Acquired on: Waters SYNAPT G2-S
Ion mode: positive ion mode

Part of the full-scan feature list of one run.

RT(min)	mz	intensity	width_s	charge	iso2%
6.78	391.2120	1.8e3	13	-	-
6.78	503.3040	8.6e2	30	-	-
6.78	635.3849	5.9e2	19	-	-
6.78	187.1256	5.7e2	45	-	-
6.78	149.9848	5.4e2	30	-	-
6.78	109.1014	5.2e2	9	-	-
6.78	219.1737	5.1e2	47	-	-
6.78	393.2145	4.8e2	21	-	-
6.78	143.9808	4.4e2	43	-	-
6.78	106.9790	4.1e2	45	-	-
6.82	143.0395	1.9e3	106	-	-
6.82	179.1063	1.7e3	19	-	-
6.82	130.0079	1.6e3	232	-	-
6.82	566.3205	1.5e3	9	1	-
6.82	230.8900	9.5e2	68	-	-
6.82	112.9669	8.6e2	70	-	-
6.82	581.2923	8.3e2	13	-	-
6.82	245.0455	7.3e2	29	-	-
6.82	170.0963	6.4e2	66	-	-
6.82	123.9645	5.6e2	45	-	-
6.82	167.9168	4.8e2	71	-	-
6.82	287.8877	4.7e2	87	-	-
6.82	131.0855	3.7e2	43	-	-
6.85	565.3178	2.1e3	11	-	-
6.85	279.1561	2.1e3	17	-	-
6.85	268.0622	1.6e3	21	-	-
6.85	560.3634	1.5e3	13	-	-
6.85	244.0390	9.3e2	25	-	-
6.85	193.1220	7.5e2	21	-	-
6.85	243.0794	7.4e2	15	-	-
6.85	409.2194	6.7e2	27	-	-
6.85	157.0453	6.5e2	117	-	-
6.85	525.2896	5.7e2	17	-	-
6.88	163.0751	2.2e3	12	-	-
6.88	604.3880	1.6e3	13	-	-
6.88	227.0362	1.2e3	21	-	-
6.88	625.3178	8.7e2	13	-	-
6.88	269.1353	6.1e2	38	-	-
6.92	648.4125	1.8e3	12	-	-
6.92	114.9654	1.7e3	117	-	-
6.92	150.1122	7.1e2	119	-	-
6.92	290.0740	5.0e2	43	-	-
6.95	653.3726	1.7e3	8	-	-
6.95	1112.4860	1.5e3	13	-	-
6.95	692.4427	1.1e3	10	-	-
6.95	669.3439	9.4e2	12	-	-
6.95	1181.5908	8.9e2	13	-	-
6.95	246.9350	6.8e2	53	-	-
6.99	213.1097	1.9e3	16	-	-
6.99	1181.8404	1.5e3	10	-	-
6.99	697.3943	1.3e3	10	-	-
6.99	1181.7135	1.3e3	17	-	-
6.99	181.9860	6.4e2	108	-	-
6.99	185.9264	6.0e2	62	-	-
7.02	199.1298	1.2e3	10	-	-
7.02	1050.4124	6.7e2	11	-	-
7.06	137.9642	9.7e2	162	-	-
7.09	657.2327	2.6e3	23	1	-
7.09	366.1377	1.9e3	38	-	-
7.09	138.9636	7.6e2	55	-	-
7.09	265.1410	6.5e2	95	-	-
7.09	117.9348	4.6e2	38	-	-
7.14	111.9683	1.7e3	112	-	-
7.17	178.1226	1.9e3	238	-	-
7.17	222.1458	1.6e3	8	-	-
7.17	307.1520	1.1e3	15	-	-
7.17	794.6023	1.0e3	21	-	-
7.17	209.1160	1.0e3	49	-	-
7.17	274.0913	8.4e2	21	-	-
7.17	249.1096	7.3e2	30	-	-
7.17	237.1475	5.6e2	19	-	-
7.20	236.9382	1.4e3	62	-	-
7.20	277.1405	7.4e2	40	-	-
7.20	167.9172	6.2e2	27	-	-
7.24	389.2496	2.5e3	8	-	-
7.24	270.9410	2.5e3	10	-	-
7.24	258.8858	1.8e3	145	-	-
7.24	169.9895	1.5e3	17	-	-
7.24	272.9387	1.4e3	17	-	-
7.24	107.9504	1.1e3	85	-	-
7.24	182.9615	1.0e3	119	-	-
7.24	84.9597	9.7e2	145	-	-
7.24	457.2469	7.7e2	29	-	-
7.27	154.9901	2.1e3	78	-	-
7.27	393.2227	1.4e3	36	-	-
7.27	128.9707	1.1e3	72	-	-
7.27	776.5599	9.7e2	29	-	-
7.27	213.9223	8.3e2	71	-	-
7.27	219.1743	7.3e2	43	-	-
7.27	293.1354	6.9e2	25	-	-
7.27	228.2680	6.1e2	14	-	-
7.27	298.0500	5.3e2	13	-	-
7.27	371.1833	4.7e2	10	-	-
7.31	230.2474	2.2e3	32	-	-
7.31	102.0130	2.2e3	191	-	-
7.31	190.9329	1.6e3	91	-	-
7.31	367.2097	1.2e3	38	-	-
7.31	249.1466	1.1e3	51	-	-
7.31	288.2885	1.1e3	28	-	-
7.31	195.9121	9.1e2	91	-	-
7.31	149.9842	8.5e2	47	-	-
7.31	70.9577	7.0e2	51	-	-
7.31	177.0909	5.5e2	15	-	-
7.31	126.9705	5.0e2	10	-	-
7.31	165.9821	4.6e2	15	-	-
7.31	323.1830	4.3e2	14	-	-
7.34	407.1808	2.4e3	21	-	-
7.34	307.1297	1.9e3	17	-	-
7.34	407.2035	1.3e3	36	-	-
7.34	125.0026	9.5e2	106	-	-
7.34	239.1248	8.0e2	14	-	-
7.34	439.1390	6.5e2	15	-	-
7.34	236.1672	6.0e2	13	-	-
7.34	123.9647	5.9e2	40	-	-
7.38	205.1582	1.7e3	17	-	-
7.38	125.9617	1.6e3	95	-	-
7.38	309.1658	9.2e2	28	-	-
7.38	187.1478	6.9e2	13	-	-
7.41	145.0350	2.2e3	89	-	-
7.41	163.0385	1.9e3	11	-	-
7.41	389.1923	1.8e3	34	-	-
7.41	405.2224	1.8e3	13	-	-
7.41	233.1152	1.2e3	53	-	-
7.41	422.1422	8.7e2	32	-	-
7.41	339.1927	6.8e2	13	-	-
7.41	263.1261	6.8e2	25	-	-
7.46	158.9611	2.7e3	89	-	-
7.46	299.1094	2.4e3	11	-	-
7.46	96.9609	2.2e3	74	-	-
7.46	180.1742	2.1e3	9	-	-
7.46	198.1852	1.2e3	13	-	-
7.46	98.5120	1.2e3	60	-	-
7.46	302.0776	1.0e3	51	-	-
7.46	225.1096	1.0e3	11	-	-
7.46	313.1797	9.4e2	32	-	-
7.46	163.1479	8.5e2	15	-	-
7.46	143.9806	8.4e2	38	-	-
7.46	406.1700	8.2e2	27	-	-
7.46	108.5176	7.9e2	25	-	-
7.46	140.9930	7.8e2	53	-	-
7.46	200.9721	6.8e2	36	-	-
7.46	191.1429	6.6e2	11	-	-
7.46	169.9776	6.3e2	36	-	-
7.49	225.0426	2.6e3	13	-	-
7.49	118.9673	2.5e3	66	-	-
7.49	266.0595	2.3e3	9	-	-
7.49	366.1435	2.3e3	9	-	-
7.49	195.1376	2.3e3	13	-	-
7.49	251.0721	2.1e3	9	-	-
7.49	251.1246	1.7e3	15	-	-
7.49	146.9806	1.6e3	51	-	-
7.49	259.2053	1.5e3	8	-	-
7.49	413.2644	1.3e3	91	-	-
7.49	165.1272	1.3e3	21	-	-
7.49	347.1836	1.2e3	74	-	-
7.49	126.9560	1.1e3	64	-	-
7.49	167.9878	1.1e3	19	-	-
7.49	415.2084	1.0e3	25	-	-
7.49	103.9555	9.3e2	70	-	-
7.49	369.2253	6.6e2	19	-	-
7.49	122.9642	6.4e2	32	-	-
7.49	137.0961	5.6e2	25	-	-
7.52	227.0360	2.3e3	8	-	-
7.52	197.1720	2.0e3	10	-	-
7.52	279.1562	1.2e3	27	-	-
7.52	299.1613	1.2e3	16	-	-
7.52	223.1308	8.8e2	40	-	-
7.52	304.2832	7.5e2	27	-	-
7.52	421.1596	7.3e2	21	-	-
7.52	91.0543	5.7e2	17	-	-
7.52	305.1562	5.2e2	36	-	-
7.56	281.1888	2.5e3	12	-	-
7.56	376.2168	2.3e3	12	-	-
7.56	377.1703	1.9e3	12	-	-
7.56	337.1814	1.6e3	19	-	-
7.56	257.1892	1.5e3	12	-	-
7.56	275.8882	1.0e3	74	-	-
7.56	104.0086	9.5e2	117	-	-
7.56	170.0960	9.2e2	43	-	-
7.56	467.1662	9.0e2	21	-	-
7.56	363.1772	8.8e2	23	-	-
7.56	228.2318	7.9e2	66	-	-
7.56	429.2402	7.3e2	40	-	-
7.56	381.1867	6.7e2	10	-	-
7.56	443.1416	6.7e2	21	-	-
7.56	186.9561	6.2e2	74	-	-
7.56	111.9841	4.8e2	27	-	-
7.56	124.0870	4.7e2	27	-	-
7.56	423.1731	4.5e2	12	-	-
7.59	158.0027	2.4e3	102	-	-
7.59	415.2306	1.9e3	8	-	-
7.59	174.1277	1.5e3	102	-	-
7.59	365.1930	1.2e3	34	-	-
7.59	433.1528	1.1e3	14	-	-
7.59	423.1429	8.4e2	19	-	-
7.59	424.1776	7.4e2	19	-	-
7.59	387.1782	7.3e2	10	-	-
7.59	245.1894	6.7e2	8	-	-
7.59	329.1744	6.6e2	21	-	-
7.63	319.2250	2.7e3	16	-	-
